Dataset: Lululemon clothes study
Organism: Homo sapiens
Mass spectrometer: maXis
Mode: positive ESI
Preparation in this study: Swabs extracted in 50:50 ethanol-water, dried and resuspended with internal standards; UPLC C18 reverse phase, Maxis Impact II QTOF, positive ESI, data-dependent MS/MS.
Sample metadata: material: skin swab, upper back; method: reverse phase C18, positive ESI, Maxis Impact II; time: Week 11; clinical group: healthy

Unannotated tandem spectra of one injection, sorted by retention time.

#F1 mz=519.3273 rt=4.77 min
125.079 (174)
151.079 (174)
151.113 (190)
153.089 (185)
159.041 (180)
167.107 (201)
184.073 (238)
208.080 (222)
221.116 (180)
225.150 (169)
227.060 (180)
303.232 (169)
337.254 (196)
359.164 (180)
371.156 (180)
409.251 (169)
465.286 (174)
485.363 (180)
501.310 (233)
517.272 (539)
517.313 (650)
519.329 (999)

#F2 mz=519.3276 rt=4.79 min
81.036 (140)
143.109 (109)
145.105 (112)
163.077 (109)
185.128 (109)
187.111 (152)
188.044 (112)
202.118 (125)
251.125 (162)
262.190 (115)
297.242 (115)
307.153 (118)
316.287 (156)
375.273 (115)
385.226 (121)
465.287 (112)
501.311 (180)
503.335 (165)
517.234 (146)
517.271 (174)
517.319 (320)
519.329 (999)

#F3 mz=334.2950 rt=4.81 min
93.068 (274)
95.055 (382)
121.065 (294)
125.094 (284)
135.115 (323)
139.076 (284)
151.008 (313)
154.137 (304)
189.059 (294)
203.148 (304)
218.126 (323)
219.210 (304)
237.213 (372)
245.066 (304)
248.200 (284)
252.242 (343)
254.254 (313)
259.168 (401)
280.129 (284)
280.261 (460)
316.280 (862)
334.295 (999)

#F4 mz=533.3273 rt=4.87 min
111.136 (323)
125.094 (343)
129.045 (363)
139.069 (333)
177.096 (383)
184.072 (848)
189.111 (333)
212.106 (363)
251.125 (363)
253.168 (333)
266.116 (343)
267.152 (363)
293.224 (333)
314.123 (474)
335.151 (373)
394.264 (353)
399.720 (353)
471.304 (383)
474.331 (363)
515.312 (535)
531.298 (999)
531.341 (444)

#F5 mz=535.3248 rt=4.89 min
123.080 (163)
149.059 (168)
150.106 (163)
184.043 (192)
184.074 (476)
191.105 (178)
191.159 (183)
209.139 (173)
213.114 (173)
277.143 (375)
279.151 (226)
289.201 (168)
293.209 (173)
294.091 (168)
307.153 (168)
330.168 (163)
340.190 (207)
405.334 (183)
515.306 (226)
515.869 (173)
533.379 (202)
535.321 (999)

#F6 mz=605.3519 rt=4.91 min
145.101 (336)
167.105 (418)
171.106 (490)
181.126 (427)
203.106 (336)
210.081 (345)
227.125 (881)
245.133 (427)
277.139 (381)
339.140 (354)
349.198 (390)
351.220 (754)
417.186 (345)
417.254 (454)
429.231 (354)
445.284 (354)
461.250 (472)
534.313 (472)
569.330 (409)
571.314 (418)
603.339 (999)
603.376 (726)

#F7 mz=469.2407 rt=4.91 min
97.103 (208)
109.049 (221)
109.097 (182)
121.117 (188)
135.078 (195)
139.027 (234)
145.067 (227)
176.109 (214)
180.033 (246)
181.153 (188)
191.096 (195)
199.163 (221)
214.254 (500)
286.275 (201)
311.169 (188)
315.190 (227)
332.989 (195)
410.228 (208)
449.306 (221)
451.301 (214)
467.259 (564)
469.241 (999)

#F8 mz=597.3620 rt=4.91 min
126.099 (260)
143.116 (170)
157.101 (166)
168.110 (166)
195.031 (166)
209.123 (161)
229.193 (213)
277.142 (161)
277.154 (284)
289.184 (260)
379.235 (189)
439.236 (246)
560.306 (185)
561.351 (227)
577.347 (166)
579.322 (166)
583.355 (208)
594.339 (166)
594.371 (175)
595.315 (279)
595.353 (459)
597.354 (999)

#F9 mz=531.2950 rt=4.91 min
84.045 (128)
92.060 (68)
183.145 (64)
198.057 (74)
227.128 (94)
230.169 (85)
233.083 (68)
245.149 (66)
249.149 (124)
260.095 (66)
267.158 (70)
272.131 (68)
277.099 (124)
277.140 (999)
277.183 (85)
278.142 (170)
303.066 (68)
316.169 (92)
347.190 (66)
391.213 (90)
477.319 (75)
529.272 (106)

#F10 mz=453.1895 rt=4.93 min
95.047 (108)
95.072 (117)
99.073 (99)
119.085 (105)
157.123 (111)
159.074 (105)
191.140 (108)
195.102 (141)
207.139 (102)
237.144 (129)
243.125 (99)
245.121 (108)
281.153 (135)
294.136 (96)
311.131 (93)
314.169 (93)
377.220 (105)
435.322 (102)
451.175 (96)
451.268 (275)
451.336 (111)
453.189 (999)

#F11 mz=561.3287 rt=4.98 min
95.049 (531)
157.091 (515)
173.131 (734)
194.089 (531)
213.119 (547)
227.128 (687)
267.160 (827)
269.163 (578)
310.127 (562)
333.207 (531)
347.174 (656)
355.222 (547)
373.220 (749)
382.285 (515)
401.224 (547)
427.274 (547)
523.332 (656)
526.298 (578)
526.336 (609)
542.358 (531)
543.326 (999)
544.370 (703)

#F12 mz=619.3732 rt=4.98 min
93.073 (404)
135.080 (373)
208.139 (353)
227.130 (827)
228.146 (353)
247.130 (454)
273.161 (414)
281.231 (353)
303.087 (535)
304.190 (424)
331.193 (404)
370.237 (363)
375.210 (424)
393.206 (404)
405.226 (383)
415.234 (363)
430.227 (373)
447.274 (373)
581.341 (383)
584.351 (414)
617.372 (999)
617.458 (414)

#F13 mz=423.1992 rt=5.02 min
139.114 (89)
141.127 (110)
157.123 (95)
171.137 (119)
173.151 (89)
183.107 (113)
215.066 (86)
219.177 (98)
237.108 (86)
239.136 (110)
245.116 (89)
253.169 (89)
280.126 (104)
283.244 (89)
285.178 (131)
294.187 (89)
327.117 (95)
407.244 (95)
407.298 (116)
411.184 (164)
421.255 (158)
423.199 (999)

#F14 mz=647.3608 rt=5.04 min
107.084 (527)
171.100 (372)
207.101 (563)
215.129 (490)
221.130 (363)
227.127 (999)
245.139 (799)
253.140 (336)
306.149 (363)
367.139 (554)
385.224 (345)
415.235 (636)
424.243 (363)
438.293 (345)
441.251 (463)
458.248 (454)
611.342 (436)
611.384 (481)
613.374 (409)
627.443 (390)
629.358 (400)
645.381 (418)

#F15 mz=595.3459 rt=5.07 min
153.083 (134)
159.119 (134)
219.095 (130)
239.136 (163)
281.137 (155)
281.181 (192)
293.143 (142)
294.143 (167)
309.062 (130)
311.222 (130)
376.092 (134)
396.276 (134)
399.275 (184)
407.240 (322)
436.272 (184)
481.319 (297)
575.363 (138)
577.322 (150)
592.314 (138)
593.339 (268)
593.370 (217)
595.350 (999)

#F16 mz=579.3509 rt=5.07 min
103.043 (327)
121.102 (364)
135.073 (346)
147.082 (346)
174.104 (327)
263.130 (364)
263.162 (420)
267.155 (654)
307.192 (336)
309.185 (392)
319.185 (364)
377.222 (327)
379.205 (430)
391.249 (598)
399.224 (346)
423.319 (346)
463.255 (346)
521.314 (327)
525.407 (364)
576.321 (476)
577.341 (710)
579.347 (999)

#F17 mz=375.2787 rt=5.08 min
97.066 (223)
97.115 (238)
113.059 (453)
123.116 (269)
125.095 (384)
127.072 (230)
148.071 (238)
149.098 (238)
151.111 (246)
196.170 (246)
201.149 (999)
213.082 (284)
217.146 (230)
230.149 (238)
241.179 (300)
248.138 (230)
255.161 (238)
261.099 (446)
263.124 (246)
293.228 (230)
296.299 (254)
323.271 (230)

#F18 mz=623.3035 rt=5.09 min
179.114 (129)
189.113 (160)
196.059 (191)
251.099 (122)
259.158 (125)
267.151 (153)
311.121 (132)
333.182 (118)
381.234 (122)
419.240 (212)
435.195 (153)
435.248 (125)
437.213 (160)
451.213 (160)
503.779 (143)
506.366 (122)
539.288 (122)
604.407 (139)
620.369 (139)
621.281 (174)
621.389 (268)
623.307 (999)

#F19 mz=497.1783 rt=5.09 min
93.069 (188)
183.102 (248)
194.164 (193)
198.119 (177)
205.120 (177)
229.115 (177)
233.084 (177)
245.192 (188)
252.230 (177)
291.159 (182)
291.198 (177)
335.670 (287)
381.088 (177)
385.227 (177)
416.196 (177)
428.284 (182)
444.260 (193)
445.255 (204)
479.309 (182)
495.272 (248)
495.300 (430)
497.178 (999)

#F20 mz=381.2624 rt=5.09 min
95.088 (132)
109.101 (142)
123.080 (289)
155.088 (157)
172.121 (132)
185.139 (132)
197.123 (162)
211.160 (132)
213.097 (162)
221.158 (157)
262.101 (176)
269.176 (132)
277.171 (166)
308.215 (142)
309.162 (166)
317.178 (142)
319.252 (132)
329.228 (171)
361.328 (171)
364.253 (152)
379.247 (157)
381.262 (999)

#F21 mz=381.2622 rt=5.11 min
129.095 (112)
137.126 (129)
151.116 (166)
163.110 (124)
167.107 (133)
167.164 (137)
231.166 (141)
249.199 (112)
263.169 (129)
280.139 (120)
281.170 (120)
297.204 (124)
305.136 (145)
321.662 (162)
334.182 (112)
335.228 (120)
363.094 (133)
363.254 (158)
366.231 (133)
370.183 (112)
379.251 (253)
381.261 (999)

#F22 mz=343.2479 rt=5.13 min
96.089 (306)
97.065 (282)
97.103 (314)
117.056 (459)
121.105 (266)
122.101 (290)
123.083 (266)
135.087 (290)
158.108 (282)
189.116 (290)
191.181 (419)
210.006 (274)
211.194 (314)
227.201 (999)
231.220 (322)
240.231 (540)
277.216 (330)
283.090 (282)
295.223 (322)
307.224 (370)
327.245 (314)
343.251 (983)

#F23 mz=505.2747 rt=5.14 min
102.099 (187)
147.118 (203)
165.090 (220)
173.091 (220)
181.126 (192)
211.091 (209)
212.135 (198)
229.108 (187)
265.136 (318)
317.173 (543)
318.170 (285)
337.166 (181)
341.168 (198)
342.692 (187)
453.253 (187)
469.325 (203)
486.325 (236)
502.336 (236)
503.252 (220)
503.294 (582)
503.338 (291)
505.280 (999)

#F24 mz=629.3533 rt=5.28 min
173.130 (416)
189.112 (999)
225.115 (521)
228.192 (345)
239.129 (327)
261.111 (557)
291.205 (318)
299.151 (716)
314.240 (310)
329.187 (336)
353.159 (310)
388.248 (663)
389.203 (310)
392.208 (336)
423.232 (389)
458.282 (318)
469.249 (486)
473.247 (380)
534.395 (310)
609.366 (310)
611.337 (866)
627.390 (433)

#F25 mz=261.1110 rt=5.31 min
95.085 (239)
101.059 (256)
110.104 (157)
123.118 (206)
148.069 (264)
186.078 (124)
205.123 (157)
243.156 (190)
243.197 (388)
251.108 (223)
259.280 (231)
261.110 (999)

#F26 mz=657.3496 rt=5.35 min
171.103 (449)
189.111 (694)
189.163 (406)
227.132 (703)
256.111 (381)
326.297 (372)
337.103 (347)
338.114 (517)
339.098 (550)
340.116 (398)
344.316 (999)
345.205 (432)
345.318 (415)
347.186 (364)
397.222 (347)
415.231 (754)
451.232 (804)
469.240 (965)
470.246 (356)
621.351 (372)
639.341 (584)
640.333 (533)

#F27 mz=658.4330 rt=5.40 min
97.103 (70)
143.100 (70)
191.138 (100)
221.137 (70)
265.250 (93)
267.135 (74)
278.283 (93)
289.274 (76)
304.152 (72)
307.267 (89)
308.296 (371)
309.294 (78)
325.292 (95)
326.300 (208)
334.106 (89)
338.109 (79)
340.113 (89)
344.318 (999)
345.163 (98)
345.317 (151)
357.280 (87)
486.247 (98)

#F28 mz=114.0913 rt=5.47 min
114.091 (999)

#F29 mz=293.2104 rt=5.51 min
113.055 (149)
133.102 (137)
135.124 (143)
139.076 (149)
143.112 (137)
149.064 (131)
149.142 (262)
151.096 (202)
159.117 (172)
175.151 (155)
189.133 (184)
195.092 (172)
195.142 (119)
231.163 (131)
239.124 (149)
248.166 (137)
249.130 (161)
261.092 (149)
277.148 (184)
277.184 (125)
277.224 (190)
293.207 (999)

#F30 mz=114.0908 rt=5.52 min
114.091 (999)
114.244 (114)

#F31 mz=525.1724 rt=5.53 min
118.099 (33)
135.080 (48)
149.071 (41)
151.109 (34)
153.137 (35)
156.107 (40)
157.100 (35)
183.106 (33)
194.162 (34)
209.162 (36)
211.171 (54)
245.140 (38)
301.138 (36)
335.224 (34)
345.190 (35)
360.277 (120)
361.282 (57)
471.301 (34)
487.224 (34)
505.349 (47)
523.304 (49)
525.175 (999)

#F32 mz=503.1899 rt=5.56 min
99.044 (139)
105.032 (445)
105.076 (124)
149.060 (999)
166.981 (124)
174.099 (128)
189.111 (228)
193.086 (298)
194.093 (190)
217.186 (170)
226.129 (124)
227.129 (124)
232.174 (124)
249.183 (124)
265.094 (135)
269.208 (166)
269.235 (128)
337.126 (248)
374.209 (132)
401.223 (147)
462.265 (143)
488.369 (128)

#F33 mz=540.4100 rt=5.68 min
104.121 (178)
109.065 (200)
147.130 (184)
157.125 (265)
171.121 (189)
175.134 (200)
183.118 (221)
184.076 (232)
210.936 (184)
215.160 (243)
227.172 (189)
229.164 (189)
251.199 (189)
273.121 (189)
273.206 (189)
275.197 (189)
291.151 (184)
337.123 (189)
383.227 (184)
400.282 (184)
523.377 (578)
540.411 (999)

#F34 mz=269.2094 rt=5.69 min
82.959 (200)
95.086 (192)
97.107 (160)
99.043 (176)
99.081 (272)
109.090 (208)
127.103 (232)
135.124 (192)
149.059 (224)
153.127 (152)
155.073 (216)
183.080 (152)
205.203 (200)
207.096 (200)
209.118 (176)
209.170 (184)
215.169 (208)
217.180 (216)
223.204 (272)
230.038 (232)
251.201 (208)
269.206 (999)

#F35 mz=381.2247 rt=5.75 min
141.127 (109)
157.101 (118)
181.124 (86)
183.142 (112)
205.162 (93)
208.135 (93)
229.042 (90)
229.220 (106)
265.182 (96)
278.259 (93)
285.178 (112)
295.158 (102)
311.233 (102)
317.248 (125)
320.227 (106)
320.299 (230)
321.291 (122)
347.253 (93)
367.204 (86)
379.216 (122)
379.249 (96)
381.227 (999)

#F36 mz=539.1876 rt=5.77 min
99.079 (24)
107.084 (24)
177.129 (26)
194.087 (26)
198.122 (23)
207.137 (23)
215.052 (24)
217.172 (26)
235.201 (28)
250.153 (28)
259.201 (23)
273.105 (28)
293.211 (28)
319.167 (28)
323.200 (30)
337.235 (31)
359.223 (31)
406.731 (24)
468.266 (25)
521.353 (26)
537.341 (27)
539.190 (999)

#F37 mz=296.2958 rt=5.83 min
81.071 (113)
99.083 (105)
100.085 (109)
111.076 (101)
123.078 (89)
125.082 (150)
125.097 (89)
137.089 (89)
143.081 (125)
169.104 (89)
179.149 (117)
198.156 (101)
205.087 (105)
215.026 (101)
219.184 (89)
238.211 (105)
247.110 (138)
249.146 (129)
277.118 (129)
278.214 (117)
283.171 (113)
296.296 (999)

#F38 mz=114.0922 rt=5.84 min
114.068 (173)
114.093 (999)
114.117 (291)
114.238 (145)

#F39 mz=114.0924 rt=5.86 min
114.092 (999)
114.125 (198)

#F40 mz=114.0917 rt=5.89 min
94.421 (39)
114.092 (999)

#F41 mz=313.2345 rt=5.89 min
85.102 (238)
101.061 (166)
105.074 (155)
115.037 (166)
131.133 (190)
142.132 (166)
149.059 (178)
151.113 (166)
153.098 (155)
167.074 (196)
171.092 (202)
185.052 (196)
214.211 (149)
233.113 (184)
234.020 (155)
273.065 (202)
279.232 (291)
280.221 (178)
284.170 (166)
295.260 (220)
311.165 (184)
313.232 (999)

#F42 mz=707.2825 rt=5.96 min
143.104 (236)
167.104 (325)
173.130 (195)
187.108 (195)
209.128 (201)
223.134 (207)
279.163 (189)
294.245 (236)
351.138 (213)
363.176 (242)
363.247 (236)
365.134 (999)
365.230 (426)
366.140 (337)
367.230 (195)
427.232 (213)
447.269 (254)
453.248 (225)
483.315 (260)
493.261 (296)
557.427 (207)
705.402 (230)

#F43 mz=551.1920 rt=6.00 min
105.035 (279)
107.053 (64)
149.059 (999)
150.062 (144)
175.101 (79)
193.085 (473)
217.133 (69)
226.125 (67)
245.110 (90)
249.152 (60)
283.167 (67)
293.098 (65)
321.132 (69)
341.097 (230)
341.274 (73)
342.113 (116)
375.292 (69)
385.123 (88)
536.317 (65)
548.332 (71)
548.363 (97)
549.340 (123)

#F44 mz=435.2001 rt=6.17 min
99.081 (121)
129.030 (130)
158.083 (150)
169.026 (113)
171.158 (130)
179.106 (155)
182.071 (138)
195.123 (125)
199.118 (167)
204.072 (125)
217.139 (138)
238.032 (117)
241.074 (150)
280.236 (134)
303.267 (125)
357.264 (171)
363.175 (477)
387.301 (117)
420.175 (130)
433.202 (121)
433.254 (184)
435.199 (999)

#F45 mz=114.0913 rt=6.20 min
113.059 (277)
114.090 (999)

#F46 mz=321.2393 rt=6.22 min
140.116 (182)
147.074 (103)
151.091 (206)
153.076 (190)
159.134 (182)
165.085 (222)
165.123 (206)
169.121 (238)
187.142 (182)
223.203 (143)
226.167 (198)
237.755 (95)
275.178 (174)
275.244 (270)
277.214 (254)
285.215 (159)
286.862 (119)
288.984 (246)
303.163 (119)
305.181 (174)
318.711 (222)
321.238 (999)

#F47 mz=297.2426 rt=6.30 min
91.056 (254)
93.073 (223)
95.084 (615)
111.115 (223)
113.094 (392)
114.103 (254)
121.100 (246)
149.132 (400)
167.142 (230)
171.116 (230)
175.141 (300)
189.113 (300)
196.067 (238)
202.867 (261)
219.204 (230)
261.222 (300)
262.229 (292)
279.193 (215)
279.232 (999)
280.239 (461)
281.218 (215)
297.238 (722)

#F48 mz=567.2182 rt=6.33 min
105.074 (104)
121.067 (96)
127.152 (112)
133.086 (142)
159.069 (118)
190.109 (88)
209.121 (214)
289.184 (90)
293.209 (112)
298.149 (96)
317.177 (93)
329.238 (90)
335.227 (90)
347.111 (211)
432.820 (115)
435.292 (101)
511.333 (99)
530.637 (107)
561.431 (93)
564.365 (123)
565.343 (148)
567.217 (999)

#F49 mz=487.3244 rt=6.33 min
115.080 (156)
178.044 (156)
181.114 (115)
215.017 (126)
217.145 (123)
221.136 (130)
265.097 (115)
269.198 (111)
272.210 (119)
273.259 (141)
287.138 (111)
299.219 (111)
310.207 (134)
322.197 (115)
404.172 (126)
450.353 (111)
470.332 (126)
471.357 (141)
483.969 (111)
485.287 (375)
485.351 (160)
487.325 (999)

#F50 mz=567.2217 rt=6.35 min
89.060 (163)
95.086 (159)
99.045 (145)
121.071 (154)
133.071 (154)
133.087 (434)
135.078 (145)
163.110 (168)
180.165 (145)
188.104 (201)
189.094 (149)
193.119 (145)
217.121 (159)
284.177 (168)
347.075 (145)
347.112 (355)
347.160 (149)
384.237 (163)
508.374 (154)
509.308 (154)
510.289 (187)
567.216 (999)

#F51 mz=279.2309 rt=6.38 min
91.050 (295)
93.062 (227)
95.084 (212)
107.083 (220)
119.088 (295)
121.051 (356)
122.103 (242)
125.132 (416)
131.085 (242)
135.077 (204)
149.022 (280)
154.092 (272)
163.125 (325)
163.153 (303)
167.143 (310)
183.134 (280)
194.111 (227)
210.150 (212)
219.251 (227)
220.212 (280)
261.220 (303)
279.228 (999)

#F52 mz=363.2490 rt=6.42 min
123.085 (138)
127.024 (107)
127.112 (126)
139.109 (79)
163.077 (205)
163.154 (158)
177.118 (115)
181.065 (79)
185.042 (111)
219.166 (150)
223.244 (99)
232.060 (115)
240.153 (154)
275.192 (103)
277.171 (221)
309.226 (107)
316.238 (126)
345.219 (126)
346.241 (107)
361.195 (91)
361.237 (99)
363.250 (999)

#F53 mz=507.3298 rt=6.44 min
97.069 (46)
113.059 (61)
121.102 (46)
133.091 (67)
161.138 (52)
167.105 (47)
177.107 (55)
205.169 (49)
217.148 (49)
220.119 (52)
243.128 (85)
244.133 (53)
247.285 (50)
263.235 (69)
267.158 (49)
288.176 (47)
345.238 (49)
378.312 (59)
383.368 (58)
489.353 (47)
505.312 (64)
507.331 (999)

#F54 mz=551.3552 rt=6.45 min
97.101 (67)
99.123 (75)
113.059 (144)
133.089 (213)
140.109 (83)
143.107 (73)
165.093 (119)
173.133 (71)
177.114 (117)
209.159 (79)
210.125 (81)
241.139 (115)
294.034 (69)
317.241 (67)
362.237 (77)
396.229 (83)
465.240 (79)
527.898 (79)
545.912 (75)
548.363 (102)
549.319 (77)
551.357 (999)

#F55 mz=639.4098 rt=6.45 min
98.106 (191)
127.148 (368)
134.064 (160)
137.132 (197)
138.136 (186)
163.072 (160)
173.119 (186)
181.164 (166)
184.072 (430)
235.211 (212)
237.145 (233)
245.145 (176)
304.208 (160)
349.234 (160)
419.175 (186)
453.339 (207)
454.341 (171)
562.846 (166)
577.274 (186)
623.412 (223)
637.378 (259)
639.413 (999)

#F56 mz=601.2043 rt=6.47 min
119.086 (48)
125.077 (51)
165.090 (42)
203.120 (43)
225.156 (50)
233.080 (275)
234.079 (83)
251.086 (42)
308.160 (46)
351.251 (42)
352.749 (42)
364.253 (48)
381.095 (105)
389.197 (42)
416.253 (44)
448.210 (44)
479.179 (79)
483.217 (50)
542.633 (43)
593.920 (57)
599.424 (50)
601.206 (999)

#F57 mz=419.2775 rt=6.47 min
89.060 (61)
105.021 (55)
111.120 (53)
133.091 (110)
136.073 (59)
147.121 (53)
163.077 (147)
164.081 (61)
169.075 (76)
175.149 (61)
197.008 (53)
222.136 (94)
271.173 (53)
293.133 (72)
311.198 (53)
322.231 (59)
354.284 (53)
385.309 (78)
415.696 (61)
417.254 (55)
417.342 (61)
419.279 (999)

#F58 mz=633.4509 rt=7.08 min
89.062 (99)
128.074 (90)
193.161 (87)
213.076 (84)
215.022 (90)
219.142 (109)
226.140 (84)
229.202 (133)
244.191 (112)
297.781 (90)
310.186 (90)
434.167 (87)
453.327 (149)
471.304 (93)
481.099 (93)
504.323 (87)
529.243 (96)
590.424 (90)
619.458 (96)
630.710 (133)
631.414 (366)
633.454 (999)

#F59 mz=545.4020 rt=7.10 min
107.084 (96)
111.118 (72)
115.103 (79)
121.067 (77)
127.130 (77)
133.085 (77)
149.054 (84)
163.116 (67)
167.180 (67)
175.117 (96)
209.113 (67)
216.146 (74)
229.196 (67)
237.059 (67)
273.026 (87)
291.213 (69)
342.085 (82)
427.297 (69)
439.262 (94)
448.311 (69)
533.311 (84)
545.402 (999)

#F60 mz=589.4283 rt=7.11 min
179.141 (78)
187.117 (73)
193.028 (65)
251.127 (65)
261.109 (68)
279.217 (80)
291.189 (65)
305.146 (65)
311.071 (65)
317.167 (63)
329.206 (73)
336.221 (83)
337.123 (98)
349.249 (75)
379.176 (90)
395.139 (78)
397.181 (65)
510.438 (63)
542.113 (80)
571.366 (75)
586.483 (68)
589.431 (999)

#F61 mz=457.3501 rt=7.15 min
89.057 (107)
89.074 (74)
89.090 (113)
99.114 (70)
109.103 (76)
137.056 (70)
141.131 (72)
166.084 (80)
173.127 (76)
199.233 (72)
285.174 (74)
308.232 (74)
333.189 (80)
351.199 (115)
371.252 (74)
435.217 (78)
437.234 (95)
439.348 (76)
446.825 (74)
449.301 (99)
449.815 (109)
457.349 (999)

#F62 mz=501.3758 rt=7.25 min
95.049 (64)
101.075 (75)
125.057 (54)
157.084 (68)
172.043 (59)
222.163 (52)
225.153 (57)
239.112 (61)
249.159 (66)
272.197 (79)
278.177 (57)
283.171 (68)
300.196 (68)
345.249 (52)
356.281 (57)
435.331 (59)
444.218 (57)
469.768 (61)
480.376 (54)
499.378 (61)
499.426 (75)
501.378 (999)

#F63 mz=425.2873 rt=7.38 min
169.090 (31)
207.196 (29)
213.158 (25)
217.022 (34)
228.111 (25)
243.032 (28)
249.045 (25)
265.214 (32)
269.228 (34)
281.220 (42)
309.236 (38)
324.324 (39)
331.149 (29)
381.152 (30)
382.923 (30)
401.184 (37)
405.169 (31)
405.300 (31)
414.255 (31)
414.743 (37)
423.357 (34)
425.288 (999)
